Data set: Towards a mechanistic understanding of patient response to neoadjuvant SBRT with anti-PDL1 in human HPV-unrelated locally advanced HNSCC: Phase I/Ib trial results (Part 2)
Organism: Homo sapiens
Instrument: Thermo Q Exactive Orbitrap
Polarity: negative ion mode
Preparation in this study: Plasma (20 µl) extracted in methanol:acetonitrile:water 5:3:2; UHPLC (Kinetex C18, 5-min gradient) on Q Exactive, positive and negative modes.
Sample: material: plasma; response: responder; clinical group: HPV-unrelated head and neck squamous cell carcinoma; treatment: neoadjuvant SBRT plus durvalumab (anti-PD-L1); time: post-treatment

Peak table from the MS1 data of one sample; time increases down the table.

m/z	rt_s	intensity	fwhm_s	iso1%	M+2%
215.104	217	2.6e4	10	-	-
279.075	217	2.4e4	9	-	-
174.005	217	2.3e4	8	-	-
170.059	217	2.1e4	6	-	-
96.055	217	1.0e5	50	-	-
182.034	217	3.6e4	14	-	-
109.014	217	3.4e4	20	-	-
818.589	217	3.1e4	7	-	-
178.049	217	3.0e4	7	-	-
122.071	217	2.4e4	2	-	-
238.073	217	2.2e4	6	-	-
103.029	218	2.1e4	3	-	-
114.008	218	1.1e5	5	-	-
138.066	218	1.0e5	50	-	-
162.077	218	5.3e4	40	-	-
92.032	218	3.6e4	45	-	-
226.048	218	3.5e4	49	-	-
174.049	218	3.4e4	12	-	-
193.051	218	2.6e4	5	-	-
291.111	218	2.5e4	5	-	-
114.018	218	2.4e4	7	-	-
289.095	218	2.2e4	5	-	-
277.059	218	2.0e4	3	-	-
127.016	219	3.3e4	6	-	-
143.024	220	3.4e4	48	-	-
218.068	220	3.3e4	49	-	-
148.070	220	3.3e4	27	-	-
217.047	220	2.7e4	6	-	-
226.061	220	2.7e4	2	-	-
110.023	220	2.1e4	4	-	-
199.045	220	2.0e4	2	-	-
148.062	220	7.4e4	40	-	-
176.045	220	4.1e4	49	-	-
198.065	220	3.1e4	17	-	-
194.021	220	2.7e4	4	-	-
198.061	220	2.6e4	6	-	-
173.070	220	2.4e4	6	-	-
125.054	220	2.3e4	5	-	-
185.010	220	2.2e4	6	-	-
120.032	220	2.2e4	4	-	-
236.057	221	2.6e4	12	-	-
231.042	221	2.4e4	6	-	-
221.045	221	2.3e4	3	-	-
214.048	221	1.8e4	3	-	-
122.022	221	2.8e4	9	-	-
277.095	221	2.7e4	4	-	-
104.000	221	2.4e4	3	-	-
179.023	222	3.8e4	38	-	-
106.027	222	3.7e4	6	-	-
131.023	222	2.6e4	2	-	-
91.005	222	2.6e4	3	-	-
154.027	222	1.1e5	3	-	-
192.015	222	2.3e4	4	-	-
367.261	222	2.0e4	3	-	-
164.057	222	2.2e4	2	-	-
293.127	222	1.8e4	2	-	-
319.241	223	6.7e4	2	-	-
511.358	223	1.7e4	4	-	-
379.252	223	1.6e5	4	21	-
329.270	223	1.2e5	3	-	-
613.559	223	1.0e5	3	39	-
445.371	223	5.1e4	2	-	-
170.071	224	1.8e4	3	-	-
554.302	226	1.5e5	2	28	-
365.218	226	4.8e4	3	-	-
792.532	226	3.9e4	3	-	-
636.262	226	3.2e4	2	-	-
519.391	226	2.0e5	1	42	-
842.591	226	1.7e5	3	54	-
343.995	226	1.5e5	3	-	-
102.955	226	1.5e5	1	-	-
88.003	226	1.4e5	4	-	-
826.561	226	1.2e5	3	42	-
868.608	226	1.2e5	3	52	-
351.203	226	1.1e5	2	-	-
285.083	226	1.1e5	4	-	-
830.592	226	1.1e5	3	41	22
747.567	226	1.0e5	2	44	-
478.294	226	9.7e4	2	-	-
134.046	226	8.2e4	2	-	-
646.334	226	7.8e4	1	-	-
871.691	226	7.2e4	2	42	-
602.347	226	7.0e4	2	-	-
828.576	226	6.8e4	3	55	-
759.566	226	6.5e4	2	45	-
132.867	226	5.4e4	2	-	-
116.034	226	5.3e4	3	-	-
305.198	226	5.1e4	3	-	-
789.613	226	5.1e4	2	-	-
854.592	226	5.0e4	3	44	-
476.279	226	4.8e4	2	-	-
275.055	226	4.4e4	4	-	-
452.278	226	4.4e4	2	-	-
504.309	226	4.3e4	2	-	-
552.331	226	4.2e4	2	-	-
500.279	226	3.7e4	2	-	-
766.539	226	3.6e4	2	-	-
866.592	226	3.6e4	2	-	-
92.927	226	3.3e4	2	-	-
864.576	226	3.3e4	2	-	-
733.550	226	3.1e4	2	-	-
787.598	226	3.0e4	2	-	-
588.330	226	3.0e4	3	-	-
480.310	226	2.9e4	3	-	-
748.528	226	2.9e4	2	-	-
714.509	226	2.9e4	3	-	-
762.510	226	2.8e4	2	-	-
745.551	226	2.7e4	2	-	-
449.294	226	2.7e4	2	-	-
742.538	226	2.6e4	2	-	-
740.523	226	2.4e4	2	-	-
568.772	226	2.3e4	18	-	-
207.105	226	1.4e4	2	-	-
72.992	227	1.7e5	3	-	-
159.938	227	1.5e5	2	-	-
115.002	227	1.3e5	2	-	-
144.922	227	1.2e5	2	-	-
234.975	227	1.2e5	2	-	-
154.946	227	1.1e5	7	-	-
112.987	227	1.0e5	2	-	-
235.973	227	7.1e4	2	-	-
156.943	227	5.9e4	2	-	-
84.008	227	5.1e4	2	-	-
885.550	227	4.4e4	2	-	-
146.023	227	4.4e4	25	-	-
135.970	227	4.2e4	1	-	-
843.658	227	3.5e4	2	-	-
857.675	227	3.4e4	2	55	-
279.233	227	2.9e4	7	-	-
554.347	227	2.9e4	3	-	-
775.598	227	2.3e4	2	-	-
229.108	227	2.3e4	2	-	-
174.886	227	2.1e4	2	-	-
166.061	227	1.7e4	2	-	-
148.062	227	2.1e5	2	-	-
134.071	227	2.0e5	2	-	-
186.078	227	2.0e5	2	-	-
134.035	227	2.0e5	3	-	-
146.071	227	1.9e5	2	-	-
108.055	227	1.8e5	2	-	-
163.061	227	1.8e5	2	-	-
201.025	227	1.7e5	2	-	-
150.066	227	1.7e5	2	-	-
213.089	227	1.6e5	2	-	-
162.077	227	1.6e5	2	-	-
123.901	227	1.4e5	2	-	-
172.062	227	1.4e5	2	-	-
200.093	227	1.3e5	2	-	-
175.062	227	1.3e5	2	-	-
160.934	227	1.3e5	1	-	-
274.879	227	1.3e5	1	-	-
215.104	227	1.3e5	2	-	-
138.066	227	1.2e5	3	-	-
198.078	227	1.2e5	2	-	-
96.055	227	1.2e5	2	-	-
100.003	227	1.2e5	2	-	-
215.009	227	1.1e5	6	-	-
221.121	227	1.1e5	18	-	-
225.089	227	1.1e5	2	-	-
174.078	227	1.0e5	2	-	-
177.077	227	9.9e4	2	-	-
208.934	227	9.8e4	1	-	-
188.093	227	9.7e4	2	-	-
81.044	227	9.7e4	2	-	-
188.971	227	9.5e4	2	-	-
149.082	227	9.2e4	2	-	-
160.910	227	9.0e4	2	-	-
201.089	227	8.8e4	2	-	-
162.066	227	8.8e4	2	-	-
239.105	227	8.5e4	2	-	-
210.930	227	8.1e4	2	-	-
252.100	227	8.1e4	3	-	-
240.100	227	8.0e4	2	-	-
227.105	227	8.0e4	2	-	-
119.035	227	7.9e4	1	-	-
131.070	227	7.7e4	3	-	-
192.911	227	7.7e4	2	-	-
133.039	227	7.6e4	2	-	-
212.094	227	7.6e4	2	-	-
189.077	227	7.5e4	2	-	-
165.077	227	7.3e4	2	-	-
202.073	227	7.1e4	2	-	-
199.073	227	6.8e4	3	-	-
190.073	227	6.7e4	2	-	-
204.088	227	6.6e4	2	-	-
187.009	227	6.6e4	2	-	-
80.024	227	6.5e4	2	-	-
160.062	227	6.4e4	2	-	-
266.116	227	6.4e4	1	-	-
158.071	227	6.4e4	2	-	-
99.924	227	6.3e4	3	-	-
175.098	227	6.0e4	2	-	-
201.112	227	5.9e4	2	-	-
149.046	227	5.4e4	3	-	-
203.092	227	5.3e4	5	-	-
187.073	227	5.3e4	2	-	-
216.088	227	5.0e4	2	-	-
254.116	227	4.9e4	2	-	-
94.040	227	4.9e4	2	-	-
214.109	227	4.9e4	2	-	-
